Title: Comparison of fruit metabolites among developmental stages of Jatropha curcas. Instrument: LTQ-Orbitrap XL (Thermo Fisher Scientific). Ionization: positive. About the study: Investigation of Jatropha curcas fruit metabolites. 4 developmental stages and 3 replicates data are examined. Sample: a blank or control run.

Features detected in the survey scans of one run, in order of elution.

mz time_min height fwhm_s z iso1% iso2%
554.264 16.46 1.4e4 36 - - -
122.019 16.49 2.6e4 39 - - -
411.454 16.53 2.4e4 17 - - -
577.532 16.53 1.6e4 13 - - -
423.697 16.53 1.5e4 17 - - -
180.159 16.56 2.3e4 34 - - -
608.267 16.56 2.3e4 9 - - -
1126.687 16.56 1.8e4 13 - - -
145.086 16.56 1.5e4 58 - - -
151.035 16.59 2.5e4 37 - - -
252.071 16.59 1.4e4 28 - - -
810.387 16.62 1.6e4 45 - - -
549.266 16.65 2.8e4 23 - - -
577.246 16.65 1.9e4 41 - - -
112.018 16.65 1.8e4 45 - - -
199.133 16.68 2.9e4 39 - - -
211.169 16.68 1.7e4 77 - - -
177.031 16.68 1.6e4 45 - - -
254.009 16.68 1.5e4 41 - - -
158.000 16.71 5.1e4 26 - - -
415.950 16.71 3.9e4 26 - - -
640.286 16.71 2.3e4 9 - - -
577.190 16.71 2.0e4 22 - - -
419.692 16.71 1.6e4 36 - - -
559.253 16.71 1.6e4 17 - - -
810.445 16.71 1.6e4 34 2 90 -
577.201 16.71 1.6e4 13 - - -
116.976 16.74 5.8e4 92 - - -
214.065 16.74 3.4e4 8 - - -
552.856 16.74 2.2e4 36 - - -
547.935 16.74 2.1e4 24 - - -
100.076 16.74 1.6e4 26 - - -
548.932 16.78 5.8e4 19 - - -
179.990 16.78 3.4e4 255 - - -
541.949 16.78 3.0e4 39 - - -
254.196 16.78 2.7e4 17 - - -
209.138 16.78 2.5e4 17 - - -
284.295 16.78 1.6e4 45 - - -
114.091 16.78 1.5e4 7 - - -
577.394 16.78 1.5e4 23 - - -
235.198 16.78 1.4e4 19 - - -
412.202 16.81 6.0e4 47 - - -
242.035 16.81 1.5e4 21 - - -
227.164 16.84 3.0e4 81 - - -
329.324 16.84 1.8e4 75 - - -
415.699 16.90 4.8e4 41 - - -
563.832 16.90 4.5e4 26 - - -
199.169 16.90 2.2e4 32 - - -
199.201 16.90 2.1e4 49 - - -
260.089 16.90 1.5e4 36 - - -
106.992 16.93 5.6e4 245 - - -
577.287 16.93 2.3e4 21 - - -
577.273 16.93 2.2e4 21 - - -
235.193 16.93 2.1e4 13 - - -
577.304 16.93 1.8e4 17 - - -
577.229 16.93 1.6e4 22 - - -
613.212 16.93 1.5e4 19 - - -
235.187 16.96 6.4e4 21 - - -
174.034 16.96 2.8e4 49 - - -
188.726 16.96 2.3e4 92 - - -
241.216 16.96 1.9e4 88 - - -
822.408 16.96 1.6e4 19 - - -
238.201 16.96 1.5e4 82 - - -
266.233 16.96 1.4e4 21 - - -
535.270 16.99 3.7e4 26 - - -
820.416 16.99 2.0e4 19 - - -
378.024 16.99 1.8e4 13 - - -
376.027 16.99 1.7e4 43 - - -
376.049 16.99 1.6e4 19 - - -
577.360 17.03 2.3e4 22 - - -
127.075 17.03 1.9e4 159 - - -
240.048 17.03 1.7e4 21 - - -
197.117 17.03 1.6e4 15 - - -
224.076 17.03 1.5e4 7 - - -
178.009 17.03 1.4e4 21 - - -
577.168 17.06 1.4e4 15 - - -
419.442 17.09 3.0e4 39 - - -
412.452 17.09 2.1e4 21 - - -
299.054 17.09 1.7e4 67 - - -
183.102 17.09 1.6e4 43 - - -
235.196 17.09 1.5e4 30 - - -
297.039 17.12 1.4e4 45 - - -
157.084 17.15 8.1e4 9 - - -
235.169 17.15 4.0e4 30 - - -
1080.218 17.15 2.3e4 26 - - -
173.099 17.15 2.3e4 51 - - -
169.122 17.15 2.3e4 82 - - -
188.729 17.15 2.2e4 32 - - -
152.016 17.15 1.8e4 64 - - -
158.009 17.15 1.5e4 24 - - -
205.065 17.18 3.5e4 11 - - -
117.091 17.18 3.3e4 15 - - -
251.070 17.18 2.6e4 8 - - -
159.000 17.18 1.9e4 39 - - -
131.011 17.18 1.7e4 23 - - -
577.290 17.18 1.6e4 36 - - -
197.154 17.18 1.6e4 86 - - -
546.946 17.21 2.1e4 9 - - -
188.724 17.24 2.0e4 11 - - -
235.163 17.24 1.5e4 30 - - -
224.186 17.28 3.2e4 23 - - -
151.018 17.28 1.9e4 24 - - -
251.185 17.28 1.9e4 148 - - -
810.889 17.28 1.5e4 22 - - -
111.020 17.31 4.6e4 36 - - -
305.157 17.31 3.1e4 9 - - -
321.131 17.31 2.0e4 8 - - -
230.175 17.31 1.5e4 30 - - -
281.081 17.31 1.4e4 21 - - -
252.071 17.31 1.4e4 22 - - -
549.266 17.34 2.3e4 37 - - -
564.334 17.34 1.5e4 17 - - -
411.203 17.40 2.1e4 39 - - -
236.188 17.40 1.7e4 86 - - -
577.187 17.40 1.6e4 28 - - -
235.176 17.43 5.4e4 19 - - -
1126.687 17.43 1.8e4 60 - - -
822.409 17.43 1.6e4 17 - - -
753.067 17.43 1.5e4 51 - - -
151.035 17.46 3.0e4 38 - - -
185.117 17.46 2.1e4 22 - - -
143.034 17.46 1.8e4 22 - - -
158.961 17.46 1.5e4 30 - - -
118.086 17.46 1.4e4 15 - - -
279.159 17.49 3.6e4 69 - - -
195.044 17.49 2.0e4 39 - - -
222.149 17.49 1.8e4 69 - - -
546.946 17.49 1.6e4 7 - - -
820.418 17.49 1.5e4 19 - - -
199.191 17.53 2.2e4 124 - - -
577.127 17.53 2.0e4 28 - - -
188.130 17.53 2.0e4 47 - - -
577.224 17.53 1.8e4 22 - - -
577.177 17.53 1.8e4 21 - - -
103.088 17.53 1.8e4 24 - - -
235.175 17.56 8.1e4 32 - - -
102.090 17.56 4.5e4 19 - - -
158.000 17.56 3.7e4 45 - - -
376.048 17.56 1.8e4 19 - - -
810.379 17.56 1.7e4 19 - - -
609.298 17.56 1.7e4 19 - - -
107.070 17.59 3.3e4 26 - - -
577.210 17.59 1.6e4 11 - - -
416.702 17.59 1.6e4 52 - - -
311.001 17.62 1.7e4 112 - - -
423.703 17.62 1.5e4 22 - - -
173.099 17.62 1.4e4 30 - - -
186.076 17.65 1.6e4 206 - - -
1080.552 17.68 2.4e4 32 - - -
232.170 17.68 1.9e4 110 - - -
199.194 17.68 1.6e4 15 - - -
235.169 17.71 3.8e4 43 - - -
183.101 17.71 1.9e4 15 - - -
562.336 17.71 1.4e4 17 - - -
235.185 17.74 7.6e4 58 - - -
235.171 17.74 2.9e4 19 - - -
376.048 17.74 2.1e4 69 - - -
378.024 17.74 2.0e4 47 - - -
554.264 17.74 1.5e4 22 - - -
423.452 17.77 2.9e4 19 - - -
137.132 17.77 2.8e4 144 - - -
558.920 17.77 2.3e4 64 - - -
185.116 17.77 1.7e4 15 - - -
810.946 17.77 1.5e4 30 - - -
235.175 17.80 5.9e4 37 - - -
148.019 17.80 5.7e4 486 - - -
548.932 17.80 4.8e4 28 - - -
157.122 17.80 1.6e4 122 - - -
642.275 17.80 1.5e4 39 - - -
242.035 17.80 1.4e4 34 - - -
235.193 17.84 2.5e4 34 - - -
535.604 17.84 1.9e4 67 - - -
564.334 17.84 1.9e4 24 - - -
221.024 17.84 1.8e4 88 - - -
611.214 17.84 1.4e4 26 - - -
171.101 17.87 1.6e4 80 - - -
250.051 17.87 1.6e4 39 - - -
556.942 17.90 2.8e4 24 - - -
548.598 17.93 5.2e4 36 - - -
270.191 17.93 2.4e4 11 - - -
580.929 17.93 2.0e4 17 - - -
284.207 17.93 1.6e4 51 - - -
577.305 17.93 1.6e4 13 - - -
110.009 17.93 1.4e4 50 - - -
298.222 17.96 5.7e4 13 - - -
253.165 17.96 3.5e4 15 - - -
265.104 17.96 2.5e4 19 - - -
252.071 17.96 1.7e4 30 - - -
178.009 17.96 1.4e4 50 - - -
411.203 17.99 3.2e4 11 - - -
163.018 17.99 1.4e4 58 - - -
116.976 18.02 5.7e4 178 - - -
577.208 18.02 1.6e4 21 - - -
235.197 18.06 1.6e4 22 - - -
826.912 18.09 2.8e4 24 - - -
188.728 18.09 2.2e4 107 - - -
577.097 18.09 2.0e4 19 - - -
103.088 18.09 1.6e4 79 - - -
185.117 18.12 2.8e4 22 - - -
577.259 18.12 1.8e4 32 - - -
116.970 18.12 1.7e4 60 - - -
577.276 18.12 1.5e4 11 - - -
112.018 18.15 2.2e4 22 - - -
184.112 18.15 1.9e4 64 - - -
151.035 18.18 2.6e4 26 - - -
151.018 18.18 2.1e4 54 - - -
577.332 18.18 1.7e4 11 - - -
820.416 18.18 1.6e4 26 - - -
372.259 18.21 6.4e4 9 - - -
553.930 18.21 3.6e4 28 - - -
327.201 18.21 3.3e4 7 - - -
1080.887 18.21 2.1e4 41 - - -
577.443 18.21 1.9e4 19 - - -
609.263 18.21 1.7e4 26 - - -
102.095 18.21 1.4e4 36 - - -
199.180 18.24 7.3e4 84 - - -
141.091 18.24 2.5e4 95 - - -
188.727 18.24 2.3e4 73 - - -
549.267 18.24 2.0e4 24 - - -
547.935 18.24 1.8e4 37 - - -
185.117 18.27 1.9e4 13 - - -
411.203 18.30 2.4e4 32 - - -
1126.688 18.30 1.8e4 34 - - -
551.275 18.30 1.6e4 13 3 87 -
116.970 18.30 1.6e4 60 - - -
843.454 18.30 1.5e4 17 - - -
411.454 18.34 2.4e4 26 - - -
195.044 18.34 1.8e4 94 - - -
1115.052 18.34 1.8e4 17 - - -
200.033 18.37 2.7e4 90 - - -
577.474 18.37 2.2e4 24 - - -
552.355 18.40 5.2e4 11 - - -
235.171 18.40 2.2e4 15 - - -
419.315 18.40 1.7e4 21 - - -
268.271 18.40 1.7e4 82 - - -
312.175 18.40 1.6e4 34 - - -
1133.742 18.43 1.9e4 159 - - -
559.254 18.43 1.7e4 26 - - -
169.122 18.43 1.6e4 75 - - -
232.094 18.43 1.6e4 26 - - -
102.536 18.43 1.4e4 24 - - -
535.939 18.46 2.1e4 41 - - -
250.051 18.46 1.5e4 34 - - -
178.037 18.49 3.8e4 19 - - -
235.163 18.49 1.7e4 24 - - -
235.197 18.49 1.7e4 17 - - -
285.279 18.49 1.6e4 37 - - -
415.198 18.52 7.0e4 28 - - -
286.015 18.52 2.3e4 290 - - -
185.117 18.52 2.2e4 9 - - -
577.705 18.52 1.5e4 9 - - -
235.169 18.55 3.3e4 69 - - -
821.406 18.58 3.0e4 41 - - -
157.086 18.58 1.9e4 26 - - -
564.936 18.58 1.7e4 58 - - -
209.965 18.58 1.7e4 116 - - -
546.946 18.58 1.6e4 67 - - -
548.270 18.62 2.5e4 11 - - -
535.604 18.65 2.2e4 28 - - -
376.028 18.65 1.5e4 37 - - -
135.102 18.68 3.9e4 19 - - -
235.170 18.68 3.8e4 13 - - -
549.266 18.71 2.3e4 66 - - -
104.107 18.71 2.0e4 21 - - -
580.594 18.71 1.8e4 21 - - -
113.060 18.71 1.6e4 165 - - -
235.185 18.74 7.7e4 67 - - -
199.190 18.74 1.8e4 69 - - -
577.335 18.74 1.6e4 15 - - -
110.009 18.74 1.6e4 15 - - -
130.159 18.77 5.1e4 41 - - -
158.005 18.77 4.4e4 24 - - -
378.044 18.77 3.6e4 24 - - -
423.453 18.77 1.9e4 28 - - -
159.102 18.77 1.6e4 52 - - -
542.281 18.77 1.4e4 28 - - -
810.445 18.77 1.4e4 36 2 88 -
179.064 18.80 3.8e4 135 - - -
376.027 18.80 2.3e4 62 - - -
185.117 18.80 1.9e4 19 - - -
187.133 18.80 1.8e4 45 - - -
810.388 18.84 2.0e4 37 2 94 -
554.602 18.87 1.8e4 43 - - -
230.175 18.90 1.6e4 77 - - -
378.024 18.90 1.6e4 17 - - -
239.237 18.90 1.4e4 101 - - -
185.116 18.93 1.9e4 30 - - -
102.536 18.93 1.5e4 34 - - -
183.138 18.93 1.5e4 30 - - -
548.597 18.96 4.8e4 11 - - -
178.036 18.96 4.0e4 198 - - -
185.099 18.96 1.9e4 32 - - -
240.048 18.96 1.6e4 86 - - -
423.202 18.99 2.4e4 19 - - -
577.346 18.99 1.5e4 36 - - -
416.285 19.02 4.3e4 9 - - -
577.465 19.02 2.0e4 9 - - -
284.295 19.02 1.5e4 19 - - -
416.702 19.05 2.7e4 15 - - -
577.398 19.05 2.1e4 9 - - -
411.454 19.08 2.9e4 17 - - -
419.442 19.08 2.6e4 15 - - -
577.491 19.08 2.0e4 30 - - -
198.001 19.08 1.6e4 19 - - -
235.176 19.12 5.8e4 13 - - -
235.188 19.15 4.0e4 32 - - -
250.051 19.18 2.1e4 22 - - -
297.040 19.21 2.1e4 49 - - -
112.018 19.21 1.8e4 88 - - -
376.029 19.21 1.8e4 50 - - -
153.014 19.21 1.7e4 54 - - -
187.133 19.21 1.5e4 45 - - -
577.322 19.21 1.4e4 34 - - -
235.175 19.24 6.9e4 35 - - -
152.017 19.24 1.7e4 13 - - -
642.274 19.24 1.7e4 37 - - -
577.393 19.24 1.6e4 13 - - -
810.387 19.24 1.6e4 17 - - -
314.305 19.24 1.5e4 86 - - -
279.232 19.27 2.9e4 34 - - -
416.953 19.27 1.6e4 41 - - -
230.175 19.27 1.6e4 170 - - -
611.215 19.27 1.5e4 26 - - -
309.987 19.30 2.9e4 15 - - -
197.154 19.30 1.9e4 30 - - -
559.254 19.30 1.6e4 11 - - -
1126.688 19.30 1.5e4 19 - - -
102.093 19.33 4.1e4 21 - - -
813.419 19.36 1.8e4 17 - - -
577.542 19.36 1.5e4 41 - - -
285.279 19.40 1.5e4 49 - - -
201.149 19.43 1.4e4 30 - - -
970.116 19.46 8.1e4 15 1 40 17
556.941 19.46 3.5e4 22 - - -
183.102 19.46 2.0e4 60 - - -
199.176 19.52 1.5e4 19 - - -
577.724 19.52 1.5e4 15 - - -
101.060 19.55 1.8e4 88 - - -
546.946 19.55 1.7e4 15 - - -
151.035 19.58 3.2e4 19 - - -
188.728 19.58 2.3e4 62 - - -
411.454 19.58 2.1e4 30 - - -
211.092 19.58 2.1e4 17 - - -
577.557 19.58 1.6e4 15 - - -
152.016 19.58 1.5e4 67 - - -
199.181 19.61 7.2e4 19 - - -
564.602 19.61 4.6e4 52 - - -
1080.552 19.61 1.9e4 90 - - -
829.391 19.61 1.8e4 13 - - -
235.175 19.64 7.1e4 50 - - -
563.832 19.64 4.6e4 49 - - -
158.000 19.64 3.5e4 15 - - -
160.007 19.64 3.1e4 88 - - -
376.049 19.64 2.1e4 60 - - -
236.188 19.64 2.1e4 50 - - -
268.272 19.64 1.4e4 35 - - -
116.053 19.68 3.4e4 88 - - -
378.025 19.68 1.9e4 21 - - -
415.950 19.71 3.2e4 17 - - -
460.312 19.71 2.7e4 8 - - -
547.935 19.71 2.0e4 15 - - -
810.891 19.71 1.9e4 19 - - -
553.261 19.74 7.1e4 24 - - -
535.271 19.74 4.4e4 21 - - -
188.710 19.74 1.4e4 241 - - -
577.247 19.77 1.8e4 26 - - -
535.938 19.77 1.6e4 36 - - -
312.238 19.80 3.3e4 13 - - -
235.188 19.80 2.7e4 19 - - -
267.180 19.80 2.6e4 15 - - -
281.081 19.80 1.7e4 39 - - -
284.207 19.83 2.4e4 26 - - -
116.970 19.83 1.7e4 54 - - -
159.102 19.83 1.5e4 21 - - -
210.170 19.86 2.6e4 37 - - -
383.032 19.86 2.0e4 71 - - -
215.125 19.90 4.0e4 34 - - -
235.169 19.93 3.2e4 30 - - -
151.018 19.93 1.6e4 62 - - -
580.595 19.93 1.6e4 17 - - -
149.045 19.93 1.6e4 13 - - -
411.203 19.96 3.1e4 19 - - -
412.452 19.96 2.4e4 13 - - -
314.217 19.96 2.1e4 7 - - -
117.091 19.96 1.8e4 19 - - -
416.702 19.99 3.4e4 13 - - -
188.725 19.99 2.3e4 30 - - -
577.430 19.99 2.1e4 30 - - -
219.064 19.99 2.1e4 22 - - -
188.734 19.99 2.0e4 541 - - -
239.205 19.99 1.6e4 32 - - -
235.192 20.02 2.8e4 47 - - -
548.270 20.02 2.0e4 15 - - -
300.253 20.02 1.9e4 67 - - -
812.922 20.02 1.8e4 26 - - -
103.088 20.02 1.4e4 60 - - -
131.011 20.05 1.5e4 45 - - -
810.945 20.05 1.4e4 15 - - -
153.014 20.08 1.5e4 9 - - -
577.381 20.08 1.4e4 26 - - -
